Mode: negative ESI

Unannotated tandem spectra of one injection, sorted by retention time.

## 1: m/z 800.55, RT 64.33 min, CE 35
质荷比 相对强度
740.28 1000
741.38 166
730.43 40
781.20 31

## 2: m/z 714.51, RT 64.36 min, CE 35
质荷比 相对强度
279.21 1000
255.20 254
452.17 153
280.28 151

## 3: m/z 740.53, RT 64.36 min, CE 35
质荷比 相对强度
281.22 1000
279.23 754
476.27 189
280.39 169
282.30 146
478.32 70
697.57 65
277.22 52
479.62 36
670.36 33

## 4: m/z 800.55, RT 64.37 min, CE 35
质荷比 相对强度
740.32 1000
741.32 197
730.37 33
781.36 33
753.63 30

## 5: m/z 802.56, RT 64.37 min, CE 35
质荷比 相对强度
740.37 1000
742.35 919
741.35 444
743.40 88
756.36 38

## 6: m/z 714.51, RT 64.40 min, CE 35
质荷比 相对强度
279.21 1000
255.24 252
452.17 191
280.30 174
459.25 39
256.26 32

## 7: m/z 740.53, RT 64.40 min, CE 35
质荷比 相对强度
281.18 1000
279.21 807
282.27 178
476.13 174
280.27 143
478.20 123
697.38 100
277.25 63
693.99 35
672.80 31
671.74 30

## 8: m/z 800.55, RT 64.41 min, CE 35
质荷比 相对强度
740.26 1000
741.39 175
730.43 38
781.30 36

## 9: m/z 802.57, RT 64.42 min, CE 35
质荷比 相对强度
740.28 1000
742.37 770
741.50 586
743.42 114
756.09 37

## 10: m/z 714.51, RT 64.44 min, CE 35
质荷比 相对强度
279.14 1000
255.20 347
452.24 191
280.17 155
256.27 50
459.16 39
453.31 32

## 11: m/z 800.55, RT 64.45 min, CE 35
质荷比 相对强度
740.29 1000
741.24 190
730.45 43

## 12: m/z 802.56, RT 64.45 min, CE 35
质荷比 相对强度
740.34 1000
742.30 914
741.32 455
743.32 110
756.28 31

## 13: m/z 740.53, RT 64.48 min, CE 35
质荷比 相对强度
281.23 1000
279.23 633
476.23 140
282.21 134
280.22 118
478.22 76
504.26 56
277.21 55
671.08 54
692.59 54
694.47 53
693.83 33
479.35 33

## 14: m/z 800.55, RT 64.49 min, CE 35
质荷比 相对强度
740.26 1000
741.30 253
730.47 43

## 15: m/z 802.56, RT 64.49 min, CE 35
质荷比 相对强度
740.32 1000
742.29 928
741.32 457
743.30 77
756.23 45
754.85 41

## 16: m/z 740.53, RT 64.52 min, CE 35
质荷比 相对强度
281.19 1000
279.17 770
282.34 133
476.14 128
280.17 91
277.31 87
478.14 59
672.09 47
477.35 44
504.16 42
697.70 42
693.26 35
480.04 34

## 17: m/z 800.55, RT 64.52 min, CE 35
质荷比 相对强度
740.33 1000
741.33 179
730.42 48
781.25 31

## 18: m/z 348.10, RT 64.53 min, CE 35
质荷比 相对强度
304.03 1000
207.00 967
290.88 313
305.02 96
208.02 54
278.97 46

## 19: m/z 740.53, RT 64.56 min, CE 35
质荷比 相对强度
281.18 1000
279.29 754
282.15 185
476.23 150
478.25 106
280.26 100
670.92 74
277.26 62
692.60 58
477.28 34
694.43 31
695.59 31

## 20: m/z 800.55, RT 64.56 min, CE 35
质荷比 相对强度
740.27 1000
741.31 209
730.45 44

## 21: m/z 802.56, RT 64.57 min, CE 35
质荷比 相对强度
740.33 1000
742.36 916
741.37 471
743.32 131

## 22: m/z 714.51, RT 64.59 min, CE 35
质荷比 相对强度
279.20 1000
255.22 302
280.22 165
452.13 158
256.26 47
453.23 38

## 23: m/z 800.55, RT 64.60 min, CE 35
质荷比 相对强度
740.26 1000
741.34 173
730.46 43

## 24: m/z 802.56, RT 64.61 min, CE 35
质荷比 相对强度
740.30 1000
742.34 760
741.38 416
743.35 156
756.45 38

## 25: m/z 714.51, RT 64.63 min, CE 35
质荷比 相对强度
279.20 1000
255.21 299
280.18 179
452.16 148
256.30 44

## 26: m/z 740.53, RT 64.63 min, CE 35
质荷比 相对强度
281.21 1000
279.25 716
280.25 123
476.29 121
282.22 98
478.25 77
277.39 54
697.54 43
670.49 41
693.77 34
477.18 31

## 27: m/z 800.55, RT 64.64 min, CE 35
质荷比 相对强度
740.33 1000
741.29 179
781.33 40
730.42 38

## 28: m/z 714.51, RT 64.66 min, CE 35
质荷比 相对强度
279.18 1000
255.24 293
452.22 171
280.23 136
256.24 45
453.14 36

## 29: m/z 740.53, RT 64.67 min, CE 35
质荷比 相对强度
281.17 1000
279.15 691
280.25 154
282.28 150
476.21 135
478.24 112
670.79 73
277.26 68
697.58 52
479.27 40
477.31 39
504.24 38
720.81 34
602.95 34
692.80 30

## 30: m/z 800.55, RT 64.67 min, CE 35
质荷比 相对强度
740.27 1000
741.25 168
730.29 41

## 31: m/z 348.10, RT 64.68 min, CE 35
质荷比 相对强度
304.05 1000
207.00 999
290.89 323
305.16 99
278.97 75
208.09 65

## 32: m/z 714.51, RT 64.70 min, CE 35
质荷比 相对强度
279.18 1000
255.15 269
452.17 157
280.18 134
256.31 47

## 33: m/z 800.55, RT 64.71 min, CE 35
质荷比 相对强度
740.31 1000
741.32 199
752.76 34

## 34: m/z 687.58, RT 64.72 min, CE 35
质荷比 相对强度
641.53 1000
642.58 222
639.93 41

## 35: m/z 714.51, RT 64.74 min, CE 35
质荷比 相对强度
279.23 1000
255.22 318
280.20 153
452.20 142
256.28 55
453.14 36

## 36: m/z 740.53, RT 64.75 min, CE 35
质荷比 相对强度
281.20 1000
279.10 789
282.28 180
476.14 125
478.17 116
280.12 99
504.23 64
697.53 36
670.63 34
672.80 33
671.67 30

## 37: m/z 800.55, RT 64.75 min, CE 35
质荷比 相对强度
740.31 1000
741.30 202
730.31 56

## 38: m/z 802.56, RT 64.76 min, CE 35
质荷比 相对强度
740.34 1000
742.34 906
741.41 440
743.30 78
755.43 40
756.40 34

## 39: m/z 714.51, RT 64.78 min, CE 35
质荷比 相对强度
279.17 1000
255.16 287
452.15 164
280.24 163

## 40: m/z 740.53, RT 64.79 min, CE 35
质荷比 相对强度
281.18 1000
279.21 752
280.38 155
476.26 132
282.20 132
277.15 104
478.31 69
504.26 55
694.28 49
672.67 48
697.47 41
477.39 35
692.53 31

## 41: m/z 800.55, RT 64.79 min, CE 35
质荷比 相对强度
740.36 1000
741.39 262
730.40 57
739.76 57
752.27 37
781.28 30

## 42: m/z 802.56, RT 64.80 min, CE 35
质荷比 相对强度
740.36 1000
742.33 866
741.37 454
743.39 53
756.15 43

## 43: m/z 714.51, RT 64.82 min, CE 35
质荷比 相对强度
279.24 1000
255.25 330
280.29 197
452.18 170
256.28 43
476.14 31

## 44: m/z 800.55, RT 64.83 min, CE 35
质荷比 相对强度
740.33 1000
741.39 174
730.45 55
781.23 31

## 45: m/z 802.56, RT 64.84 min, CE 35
质荷比 相对强度
740.33 1000
742.34 1000
741.31 496
743.29 137
756.42 35

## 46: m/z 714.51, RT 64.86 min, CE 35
质荷比 相对强度
279.15 1000
255.26 269
452.19 161
280.27 101
453.20 41

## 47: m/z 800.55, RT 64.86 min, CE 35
质荷比 相对强度
740.35 1000
741.38 160
739.75 68
730.41 53

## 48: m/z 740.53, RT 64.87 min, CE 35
质荷比 相对强度
281.17 1000
279.16 754
282.23 144
476.11 129
280.14 97
277.22 86
478.20 65
504.23 50
697.32 41
670.76 33
671.73 32

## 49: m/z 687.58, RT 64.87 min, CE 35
质荷比 相对强度
641.55 1000
642.68 187
639.79 31

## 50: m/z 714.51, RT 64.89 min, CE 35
质荷比 相对强度
279.20 1000
255.18 261
452.17 195
280.29 171
453.20 58
256.20 57
476.19 32

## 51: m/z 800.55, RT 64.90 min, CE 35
质荷比 相对强度
740.30 1000
741.31 160
730.41 37
752.88 35
731.44 30

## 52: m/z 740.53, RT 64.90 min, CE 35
质荷比 相对强度
281.22 1000
279.23 738
282.28 178
280.39 142
476.16 134
697.46 93
478.16 85
277.23 75
504.25 62
672.03 53
692.46 47
476.99 39
670.75 34

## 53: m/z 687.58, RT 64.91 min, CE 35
质荷比 相对强度
641.54 1000
642.59 242
639.94 31

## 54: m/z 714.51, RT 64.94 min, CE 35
质荷比 相对强度
279.21 1000
255.13 307
452.16 176
280.24 138
459.08 31

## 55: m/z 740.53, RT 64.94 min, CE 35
质荷比 相对强度
281.33 1000
279.21 719
476.08 190
282.35 156
280.19 132
478.14 113
697.54 67
670.49 59
504.21 51
277.02 43
672.57 41
476.86 31
671.28 30

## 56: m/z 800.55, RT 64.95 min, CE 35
质荷比 相对强度
740.29 1000
741.37 182
730.44 41

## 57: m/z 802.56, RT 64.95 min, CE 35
质荷比 相对强度
740.32 1000
742.33 832
741.35 475
743.42 42
756.32 30

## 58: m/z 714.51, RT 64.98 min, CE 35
质荷比 相对强度
279.20 1000
255.13 274
452.22 157
280.31 157
453.40 37
256.20 36

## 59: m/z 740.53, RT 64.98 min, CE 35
质荷比 相对强度
281.21 1000
279.16 806
282.20 197
280.32 180
476.20 144
478.13 142
277.19 103
697.44 46
670.69 46
693.54 41
504.24 40
480.25 34
671.76 33

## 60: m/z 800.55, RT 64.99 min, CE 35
质荷比 相对强度
740.29 1000
741.37 208
730.52 39

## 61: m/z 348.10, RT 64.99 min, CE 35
质荷比 相对强度
304.05 1000
207.02 902
290.85 307
305.14 79
278.86 66
208.10 56

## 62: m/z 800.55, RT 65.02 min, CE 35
质荷比 相对强度
740.30 1000
741.39 206
730.37 45

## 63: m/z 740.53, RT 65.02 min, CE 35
质荷比 相对强度
281.21 1000
279.16 745
476.13 185
280.44 183
282.21 138
478.19 83
277.15 81
504.27 68
672.21 63
697.39 47
670.94 35
477.16 34
